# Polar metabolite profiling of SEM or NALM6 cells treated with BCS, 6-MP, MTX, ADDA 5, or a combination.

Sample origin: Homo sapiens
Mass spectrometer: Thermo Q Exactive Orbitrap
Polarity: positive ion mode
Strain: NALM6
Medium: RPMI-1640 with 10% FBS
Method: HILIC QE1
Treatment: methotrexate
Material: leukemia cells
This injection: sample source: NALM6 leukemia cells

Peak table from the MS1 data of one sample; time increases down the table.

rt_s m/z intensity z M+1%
867 119.081 4.5e4 - -
867 158.081 3.9e4 - -
868 410.373 8.3e4 - -
870 710.219 9.1e4 - -
870 165.066 8.6e4 - -
870 143.081 8.2e4 - -
870 168.029 4.6e4 - -
870 364.023 4.5e4 - -
870 194.044 4.2e4 - -
870 219.174 4.1e4 - -
870 164.034 3.8e4 - -
870 451.118 3.8e4 - -
870 162.066 3.8e4 - -
872 102.127 2.7e5 - -
872 157.060 6.2e4 - -
873 75.055 8.7e5 - -
873 176.139 2.3e5 - -
873 100.112 1.7e5 - -
873 72.081 1.4e5 - -
873 115.123 1.3e5 - -
873 566.015 4.6e4 - -
875 159.076 9.3e4 - -
878 85.076 5.0e4 - -
878 279.101 4.7e4 - -
878 180.109 4.6e4 - -
878 72.044 4.0e4 - -
880 189.196 6.2e4 - -
880 173.092 5.4e4 - -
880 96.080 5.4e4 - -
880 100.039 4.8e4 - -
880 113.034 4.2e4 - -
880 122.060 4.0e4 - -
880 244.154 3.8e4 - -
881 119.085 2.7e5 - -
881 709.933 7.6e4 - -
881 110.071 6.5e4 - -
883 118.122 4.3e4 - -
883 196.133 4.1e4 - -
886 710.077 5.8e4 - -
886 176.081 4.1e4 - -
890 327.139 1.3e5 - -
890 358.367 7.7e4 - -
890 374.362 4.7e4 - -
891 462.361 5.8e4 - -
891 548.227 5.1e4 - -
893 176.139 1.9e5 - -
893 104.107 4.3e4 - -
895 117.113 6.5e4 - -
895 117.138 4.4e4 - -
895 174.112 4.1e4 - -
896 96.044 4.8e4 - -
896 181.090 4.5e4 - -
898 436.009 7.5e4 - -
898 146.044 4.8e4 - -
898 180.109 4.1e4 - -
899 125.084 5.0e5 - -
899 124.082 3.3e5 - -
899 124.083 2.7e5 - -
899 114.066 2.1e5 - -
899 414.026 1.7e5 - -
901 409.072 5.1e5 1 15
901 734.981 9.3e4 - -
904 85.039 2.0e5 - -
904 710.078 9.8e4 - -
904 224.055 4.1e4 - -
906 123.091 4.4e4 - -
906 301.089 4.2e4 - -
909 202.118 5.9e4 - -
909 424.965 5.6e4 - -
911 270.148 1.1e5 - -
911 503.229 7.6e4 - -
911 181.089 4.3e4 - -
913 434.956 1.2e5 - -
914 450.929 7.2e4 - -
914 472.911 6.7e4 - -
914 868.903 4.7e4 - -
916 430.000 4.0e5 1 18
917 456.937 4.1e5 1 16
917 221.055 4.0e4 - -
919 444.379 2.1e5 1 28
919 428.384 1.1e5 - -
919 478.919 7.1e4 - -
919 343.147 5.8e4 - -
919 255.100 4.7e4 - -
919 179.045 4.7e4 - -
919 118.090 4.0e4 - -
921 508.002 6.1e4 - -
921 244.088 4.0e4 - -
922 118.079 1.8e5 - -
924 456.231 6.5e4 - -
926 72.044 4.4e4 - -
926 471.269 4.1e4 - -
926 140.045 3.9e4 - -
929 525.280 5.2e4 - -
930 436.222 6.6e4 - -
930 368.164 6.1e4 - -
930 507.259 4.4e4 - -
930 709.790 4.3e4 - -
930 548.227 4.3e4 - -
932 145.108 4.2e4 - -
932 448.362 4.0e4 - -
934 367.093 7.0e4 - -
934 301.088 3.9e4 - -
934 182.009 3.8e4 - -
935 749.992 1.5e5 1 35
935 449.336 1.0e5 - -
935 376.005 3.8e4 - -
937 207.097 2.1e5 - -
937 302.244 9.0e4 - -
937 166.086 4.4e4 - -
937 118.090 4.3e4 - -
939 378.968 4.5e4 - -
939 374.362 4.3e4 - -
939 215.223 4.3e4 - -
939 254.174 4.1e4 - -
940 116.045 7.9e4 - -
942 399.346 4.3e4 - -
942 126.066 4.0e4 - -
942 201.123 4.0e4 - -
944 175.180 4.1e4 - -
944 130.086 4.0e4 - -
944 403.118 3.9e4 - -
947 165.066 4.4e4 - -
949 189.087 1.1e5 - -
952 190.034 4.2e4 - -
953 798.997 8.1e5 1 32
953 803.953 1.5e5 - -
953 825.934 5.2e4 - -
953 621.443 4.2e4 - -
960 236.123 9.3e4 - -
960 804.955 5.6e4 - -
960 158.081 4.5e4 - -
960 238.179 4.5e4 - -
960 118.090 4.4e4 - -
963 322.909 4.8e4 - -
963 123.091 4.1e4 - -
963 331.002 3.8e4 - -
965 621.443 5.8e4 - -
965 537.190 4.4e4 - -
965 364.023 4.0e4 - -
965 209.164 3.9e4 - -
967 206.113 6.0e4 - -
967 396.162 5.0e4 - -
967 231.097 4.7e4 - -
967 181.090 4.5e4 - -
967 192.076 4.0e4 - -
967 96.044 4.0e4 - -
968 167.106 4.2e4 - -
968 169.133 3.9e4 - -
970 182.117 4.4e4 - -
971 165.067 3.8e4 - -
973 537.082 4.4e4 - -
973 507.259 4.4e4 - -
973 226.159 4.3e4 - -
975 219.097 6.9e4 - -
975 118.090 4.5e4 - -
975 138.066 3.9e4 - -
976 451.010 6.1e4 - -
976 196.133 4.6e4 - -
976 157.060 4.0e4 - -
978 215.138 4.4e4 - -
981 155.118 3.9e4 - -
983 233.084 4.7e4 - -
985 237.107 1.0e5 - -
985 227.102 5.1e4 - -
985 165.067 5.0e4 - -
985 208.169 4.3e4 - -
986 151.050 4.1e4 - -
988 403.117 3.8e4 - -
990 329.112 4.2e4 - -
990 226.159 3.9e4 - -
991 174.087 4.3e4 - -
993 244.932 4.4e4 - -
993 398.178 4.2e4 - -
996 415.388 4.4e4 - -
996 190.034 4.3e4 - -
998 119.081 1.1e5 - -
998 338.034 4.9e4 - -
998 227.127 4.9e4 - -
998 193.122 4.8e4 - -
998 98.096 4.5e4 - -
998 828.255 3.9e4 - -
999 176.103 3.7e5 - -
999 421.000 3.5e5 1 14
999 425.955 9.1e4 - -
999 621.442 7.2e4 - -
999 447.937 6.2e4 - -
999 445.011 5.6e4 - -
999 118.090 4.7e4 - -
999 165.029 4.7e4 - -
999 185.055 4.7e4 - -
999 118.082 4.4e4 - -
999 220.133 4.3e4 - -
999 104.107 4.1e4 - -
999 198.017 4.1e4 - -
999 273.167 3.9e4 - -
1001 87.091 4.1e4 - -
1001 118.050 3.9e4 - -
1004 173.117 4.2e4 - -
1006 182.117 3.9e4 - -
1008 138.066 4.6e4 - -
1009 143.081 4.6e4 - -
1009 416.000 4.3e4 - -
1009 132.065 3.8e4 - -
1011 712.074 4.8e4 - -
1013 119.085 3.1e5 - -
1013 621.317 5.7e4 - -
1016 189.196 4.1e4 - -
1016 204.065 4.0e4 - -
1016 190.034 3.9e4 - -
1017 177.087 3.2e5 - -
1017 304.899 3.9e4 - -
1019 185.026 4.5e4 - -
1021 416.263 4.0e4 - -
1029 173.136 3.8e4 - -
1031 118.090 4.6e4 - -
1032 437.344 3.9e4 - -
1037 172.060 4.7e4 - -
1037 428.275 3.8e4 - -
1040 196.169 3.8e4 - -
